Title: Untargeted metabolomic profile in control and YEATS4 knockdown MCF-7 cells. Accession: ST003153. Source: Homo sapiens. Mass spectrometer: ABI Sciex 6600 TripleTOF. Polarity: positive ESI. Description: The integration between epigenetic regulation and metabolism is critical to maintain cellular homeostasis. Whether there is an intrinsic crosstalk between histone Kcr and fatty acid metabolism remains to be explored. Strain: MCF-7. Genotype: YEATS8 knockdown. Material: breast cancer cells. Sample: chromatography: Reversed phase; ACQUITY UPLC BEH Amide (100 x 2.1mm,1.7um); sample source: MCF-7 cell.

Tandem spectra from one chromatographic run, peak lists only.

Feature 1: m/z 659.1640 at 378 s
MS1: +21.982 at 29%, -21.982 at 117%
strong (>30%): 352.0714
medium (5-30%): 653.1524 346.0533 330.0802
weak (<5%): 223.0243

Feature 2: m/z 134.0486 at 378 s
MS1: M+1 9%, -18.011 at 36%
strong (>30%): 74.0275 43.0201
medium (5-30%): 70.0322 46.0308 88.0431

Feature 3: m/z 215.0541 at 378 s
strong (>30%): 74.0251
medium (5-30%): 70.0310 43.0191 46.0308 88.0458 96.0847 141.0538

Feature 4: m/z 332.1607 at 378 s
strong (>30%): 104.1088 184.0784
medium (5-30%): 287.0641 123.0572 203.0424 315.0576 86.0997 125.0042 136.0631 60.0813 70.0675 186.0092 205.0600 239.0340

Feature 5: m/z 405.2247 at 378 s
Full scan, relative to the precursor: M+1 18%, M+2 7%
strong (>30%): 405.2224 70.0663
medium (5-30%): 175.1253 158.0954 259.1430 387.2082 74.0625 352.1738 213.0945 112.0884 233.0704 116.0736
weak (<5%): 115.0900 310.1625

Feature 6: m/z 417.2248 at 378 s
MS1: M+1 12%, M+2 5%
strong (>30%): 417.2287 203.1586
medium (5-30%): 158.0972 70.0651 46.0670 405.2281 273.1248 116.0720 115.0869 88.0431 215.0685 347.1728
weak (<5%): 175.1291 213.0965

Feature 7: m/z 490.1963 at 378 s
strong (>30%): 148.0656
medium (5-30%): 84.0465 130.0540 417.2230 203.1586 102.0570 147.0840

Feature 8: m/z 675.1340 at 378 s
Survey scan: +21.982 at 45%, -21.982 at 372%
strong (>30%): 675.1279 368.0409
medium (5-30%): 657.1121 546.0916 330.0824 355.0968 484.1383
weak (<5%): 108.1115 308.0968 472.2941 520.1183 534.8979 538.1533

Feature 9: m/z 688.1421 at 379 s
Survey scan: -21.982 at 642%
strong (>30%): 688.1385 671.1134 250.0992
medium (5-30%): 536.0590 341.0698 675.1351 422.0249 324.0411 518.0466 553.0861 296.9678 314.9753 368.0463 370.0712

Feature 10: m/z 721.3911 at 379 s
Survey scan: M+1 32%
strong (>30%): 721.3934
medium (5-30%): 250.1014 688.1348
weak (<5%): 261.1331 347.4033 536.0525 671.1243 158.0813 171.9411 179.9376 189.0712 217.1841 233.8799 282.2910

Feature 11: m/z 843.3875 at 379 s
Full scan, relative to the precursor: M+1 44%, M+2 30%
strong (>30%): 843.3772 721.4047
medium (5-30%): 214.1914 738.3419 825.3978 58.0337 65.0946 234.1659 238.9688 258.1191 265.2049 265.9172 308.1092 309.6653

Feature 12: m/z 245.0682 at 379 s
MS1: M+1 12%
strong (>30%): 142.0386 70.0675 80.0496 84.0516 116.0736
medium (5-30%): 68.0529 114.0475 44.0447 82.8692 86.0593 91.0459 98.0091 99.0610 102.0584

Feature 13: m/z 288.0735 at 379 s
strong (>30%): 156.0822 185.0406 110.0755
medium (5-30%): 116.0705 139.0365 140.0076 169.0582 242.0703 42.9417 48.0549 57.0296 60.0476 70.0710 73.0225

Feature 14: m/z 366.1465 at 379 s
strong (>30%): 220.0704 117.0385 130.0540
medium (5-30%): 59.0617 84.0452 112.0438 202.0563 116.0221 134.0672 163.0460 291.1071 76.0213 91.0231 99.0316

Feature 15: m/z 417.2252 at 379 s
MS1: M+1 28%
strong (>30%): 417.2259 203.1566
medium (5-30%): 70.0675 116.0720 273.1317 46.0670
weak (<5%): 115.0884 213.0924 231.1006 158.0954 88.0906 141.1072 215.0767 255.1227

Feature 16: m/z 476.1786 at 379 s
strong (>30%): 134.0477
medium (5-30%): 163.0658 116.0387 417.2201 145.0526 91.0418 88.0405 85.0298 97.0321
weak (<5%): 74.0251

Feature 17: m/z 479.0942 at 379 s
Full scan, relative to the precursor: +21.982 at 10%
strong (>30%): 346.0530
medium (5-30%): 134.0493 235.1152
weak (<5%): 267.0735 328.0505 302.0559

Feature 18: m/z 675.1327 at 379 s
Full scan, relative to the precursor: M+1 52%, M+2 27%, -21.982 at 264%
strong (>30%): 368.0355 675.1351
medium (5-30%): 346.0582 657.1121 386.0310
weak (<5%): 188.9263 330.0875 332.0718 479.2003 546.0916

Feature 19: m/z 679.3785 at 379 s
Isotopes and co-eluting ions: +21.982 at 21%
strong (>30%): 679.3704
medium (5-30%): 675.1388 368.0409 292.1751 372.0257 436.1992 532.3138 672.6069 675.3506
weak (<5%): 169.2008 169.8284 172.1900 186.0553 194.2171

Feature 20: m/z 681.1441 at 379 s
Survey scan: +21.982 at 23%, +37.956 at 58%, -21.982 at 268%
strong (>30%): 374.0588
medium (5-30%): 679.3667 681.1407 281.1540 330.0849 663.1385

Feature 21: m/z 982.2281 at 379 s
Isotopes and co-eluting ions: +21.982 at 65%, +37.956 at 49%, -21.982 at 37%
strong (>30%): 675.1279
medium (5-30%): 374.0588 98.9169 465.9567 681.1591 681.4012 974.0688 982.2178
weak (<5%): 166.9143 196.9312 210.0283 259.0887 267.7514 354.8320

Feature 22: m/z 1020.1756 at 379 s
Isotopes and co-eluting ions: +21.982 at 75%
strong (>30%): 713.1018 1020.1876
medium (5-30%): 675.1351 442.3169 711.1104 982.1913 982.3675 982.5261 174.1633 175.1402 208.8873 235.8075 249.0801 327.2696

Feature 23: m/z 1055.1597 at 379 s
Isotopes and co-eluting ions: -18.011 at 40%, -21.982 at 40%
strong (>30%): 1055.1583 713.1018 1020.1786
medium (5-30%): 815.4471 945.5901 1017.9265 1020.5692 189.0770 200.0397 206.7802 211.2419 216.7474 221.8419 226.1982

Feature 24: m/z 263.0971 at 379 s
strong (>30%): 136.0417 84.0477 130.0540
medium (5-30%): 116.0417 154.0590 164.0417 81.0359 134.0477 44.9399 56.0447 57.0168 60.0475 70.0639 74.0226

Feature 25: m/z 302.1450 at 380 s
strong (>30%): 86.0632 143.0857
medium (5-30%): 70.0686 132.0699 156.0804 245.1301 88.0444 110.0725 181.1064 231.1049
weak (<5%): 40.9854 44.0465 59.0379 60.0835

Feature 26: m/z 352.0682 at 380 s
strong (>30%): 335.0388 223.0156 301.0455
medium (5-30%): 289.0486 307.0517 334.0569 76.0226 86.0984 120.0020 143.1193 173.0300 181.0950 189.0345 206.0008

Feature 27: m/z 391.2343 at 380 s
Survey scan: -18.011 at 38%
strong (>30%): 149.0248 74.0625 248.1671 147.1197 130.0908 129.1085 84.0851 227.1121 373.2193 230.1572 355.2132
medium (5-30%): 71.0875 101.1108 144.0623

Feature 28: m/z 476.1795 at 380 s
strong (>30%): 134.0477 163.0675
medium (5-30%): 145.0542 91.0405 88.0391 116.0387 74.0250 85.0285 97.0293
weak (<5%): 127.0393

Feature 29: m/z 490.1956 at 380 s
strong (>30%): 148.0639
medium (5-30%): 130.0540 102.0570 134.0493 147.0788
weak (<5%): 84.0503 163.0657

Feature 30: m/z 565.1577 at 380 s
strong (>30%): 148.0673 436.1169 490.1184 76.0397 84.9378 231.0557 258.0559 400.0926
medium (5-30%): 130.0588 133.9419 134.9767 176.8218 192.9246 198.9261

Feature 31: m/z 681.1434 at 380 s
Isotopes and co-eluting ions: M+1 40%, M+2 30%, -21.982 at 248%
strong (>30%): 374.0505
medium (5-30%): 681.1442
weak (<5%): 330.0874 552.3557 663.1312 664.4818

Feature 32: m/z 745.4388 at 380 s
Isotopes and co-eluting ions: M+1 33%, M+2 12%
strong (>30%): 745.4424
weak (<5%): 244.1761 374.0478 389.1824 502.2614 290.1248 357.2663 456.3385 727.3923 743.1343 407.0377 468.0065 474.2660 681.3864

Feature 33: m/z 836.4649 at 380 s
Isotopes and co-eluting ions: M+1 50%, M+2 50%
strong (>30%): 745.4539 836.4611
medium (5-30%): 244.1783 529.1053 731.7501
weak (<5%): 143.8432 279.7418 290.0984 291.0183 336.6562 338.8387 344.6739 354.8954 375.9556

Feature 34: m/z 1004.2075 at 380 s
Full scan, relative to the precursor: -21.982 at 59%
strong (>30%): 697.1149
medium (5-30%): 836.4651 330.0848
weak (<5%): 390.0229 451.1208 485.1158 696.0874 796.7455 906.1520

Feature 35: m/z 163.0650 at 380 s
strong (>30%): 43.0201 60.0813 84.0851 103.0433 45.0351 71.0164 85.0363 102.0953 104.0414 135.0649
medium (5-30%): 42.0385 43.9766 46.0432 47.0355

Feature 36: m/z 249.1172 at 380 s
strong (>30%): 74.0601 130.0540 70.0663 84.0490
medium (5-30%): 56.0531 102.0556 114.0565 148.0656 48.9957 57.0009 64.8839 66.9169 82.0689 86.1010

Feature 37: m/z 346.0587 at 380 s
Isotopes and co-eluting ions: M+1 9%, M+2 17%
strong (>30%): 70.0663 98.9854
medium (5-30%): 173.0097 199.9761 245.1257 84.0452 124.0131 168.0692 171.1220 217.0039 225.0265 227.0295 271.0129 74.0637

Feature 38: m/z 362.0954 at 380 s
strong (>30%): 86.0984 344.0819 266.1028 166.0675 266.9953 362.0931 125.0073 145.0525 285.0057
medium (5-30%): 85.0311 93.0440 129.0494 228.9755 60.0824

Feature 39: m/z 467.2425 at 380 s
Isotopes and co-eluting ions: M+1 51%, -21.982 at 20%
strong (>30%): 365.1160
medium (5-30%): 110.0740 209.1452 237.1516 138.0703 164.1281 214.0309 352.1843 449.2332
weak (<5%): 85.9407 108.0238 114.1481 115.0462 116.0811

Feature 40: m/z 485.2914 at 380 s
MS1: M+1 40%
strong (>30%): 485.2892 339.2191 352.0577 246.1587 321.2012
medium (5-30%): 147.0754 240.1411 130.0572 156.0874 159.0812 226.1643 310.1179 334.1571 352.1790

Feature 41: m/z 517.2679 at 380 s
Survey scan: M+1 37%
strong (>30%): 314.1825 199.1204
medium (5-30%): 171.1183 186.0840 197.1067 384.0041 434.2582 131.9601 147.0788 155.0794 158.0230 179.0470 195.1622 204.0910

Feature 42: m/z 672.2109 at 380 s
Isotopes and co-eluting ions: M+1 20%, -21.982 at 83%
strong (>30%): 330.0874
medium (5-30%): 365.1240 314.1875 199.1165 312.0712 452.2079 469.2630 514.1419 539.0272
weak (<5%): 111.9158 120.9893 122.0210 137.1422 177.0854

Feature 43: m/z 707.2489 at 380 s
strong (>30%): 365.1187
medium (5-30%): 330.0746
weak (<5%): 341.3501 400.0533 553.6909 672.3626

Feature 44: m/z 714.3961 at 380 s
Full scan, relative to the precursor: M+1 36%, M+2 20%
strong (>30%): 714.3932
medium (5-30%): 365.1267 567.3423 437.2241 707.4124
weak (<5%): 340.2060 436.2372 454.2454 522.3095 550.2999 696.4138 168.8426 228.1341 229.1775

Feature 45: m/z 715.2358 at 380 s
strong (>30%): 715.2462
medium (5-30%): 455.2734
weak (<5%): 535.1579 330.0823 365.1213 568.3571 655.2400 142.1508 147.1112 177.0816 183.1509 205.8919 267.0665 277.7873

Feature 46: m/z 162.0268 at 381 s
strong (>30%): 85.0312 60.0825 103.0419 102.0940
medium (5-30%): 43.0192 58.0659 57.0370 59.0769 44.0531 61.0306
weak (<5%): 41.0422 45.0596 56.0563 78.9882

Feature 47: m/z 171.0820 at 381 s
strong (>30%): 125.0939 83.0612 97.0778
medium (5-30%): 84.0672 110.0829 124.0946 56.0500 96.0724 57.0551 81.0448 98.0871 42.0340 43.0367 60.0825

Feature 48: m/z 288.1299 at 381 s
strong (>30%): 110.0756 156.0840
medium (5-30%): 185.0465 173.0968 84.0478 95.0612 70.0675 88.9369
weak (<5%): 49.0587 68.0402 73.0345 83.0625 85.0286 88.0340

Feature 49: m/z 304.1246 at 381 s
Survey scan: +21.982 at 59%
strong (>30%): 84.0452
medium (5-30%): 143.0824 156.0682 130.0557 171.0799 60.0465 126.0609 129.0112 134.0478
weak (<5%): 77.0517 83.0638 173.1060 227.0806

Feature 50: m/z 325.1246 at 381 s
strong (>30%): 298.8164 85.0312 126.0577 130.0557 138.0556 84.0504 179.0302
medium (5-30%): 61.0306 76.0398 91.0433 92.0167 143.0858 148.0401 168.0712

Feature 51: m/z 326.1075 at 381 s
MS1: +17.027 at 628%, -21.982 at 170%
strong (>30%): 211.0746 57.0721 193.0634 156.0296 326.1039 59.0520 84.0465 151.0528 152.0389 236.1120 282.9102
medium (5-30%): 73.0309 76.0226 81.0410

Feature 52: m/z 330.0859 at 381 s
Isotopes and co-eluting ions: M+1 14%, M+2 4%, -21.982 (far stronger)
strong (>30%): 285.0630 330.0826 201.0389 313.0653 312.0740 152.0337
medium (5-30%): 256.0328 278.0874 273.0646 237.0415 255.0510 184.0118 267.0553 205.0681

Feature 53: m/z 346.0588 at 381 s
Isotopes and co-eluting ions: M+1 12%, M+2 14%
strong (>30%): 70.0663
medium (5-30%): 199.9763 171.1185 330.0928 217.0000 98.9883 245.1259 173.0099 227.0255 237.0350 283.0165 285.0606 312.0764 328.0381

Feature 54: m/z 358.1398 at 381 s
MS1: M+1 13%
strong (>30%): 104.1089 184.0766 86.0971
medium (5-30%): 358.1358 125.0043 70.0675
weak (<5%): 60.0857 175.0641

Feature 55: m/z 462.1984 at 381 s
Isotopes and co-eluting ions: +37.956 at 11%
strong (>30%): 120.0699 341.0285
medium (5-30%): 74.0614 104.1161 102.0599 41.0071 145.0510 147.1148 184.0766 209.1028 223.0704 349.2107 402.9739 429.1078

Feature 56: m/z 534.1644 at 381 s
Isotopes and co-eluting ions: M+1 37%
strong (>30%): 258.0606 436.1173 120.0714 209.0154 243.0510 286.0461 361.0833 365.1244 414.1031 442.0896
medium (5-30%): 133.0846 151.0528 152.0424 168.0858

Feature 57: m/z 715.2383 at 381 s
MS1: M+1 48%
strong (>30%): 715.2356 455.2678
medium (5-30%): 85.9043 260.0784 436.0997 450.3335 534.1446
weak (<5%): 156.1508 187.0689 195.7734 198.0215 203.7802 205.7550 216.8634

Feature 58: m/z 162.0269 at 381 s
strong (>30%): 60.0835 85.0299 103.0419 102.0940 43.0192 58.0669
medium (5-30%): 57.0360 44.0559 45.0587 59.0780 78.9857
weak (<5%): 56.0553 61.0339 70.0605

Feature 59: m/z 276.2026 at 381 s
strong (>30%): 175.1255 70.0663 74.0614 146.0870 116.0721 158.0973
medium (5-30%): 60.0563 100.0763 102.0571 72.0828 112.0870 115.0946 144.0811 173.1004

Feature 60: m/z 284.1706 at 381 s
strong (>30%): 70.0675 187.1131
medium (5-30%): 98.0634 175.1329 266.1007 56.0490 86.0984 101.0431 110.0829 125.0043 133.0911 152.0632 158.0903 166.0694
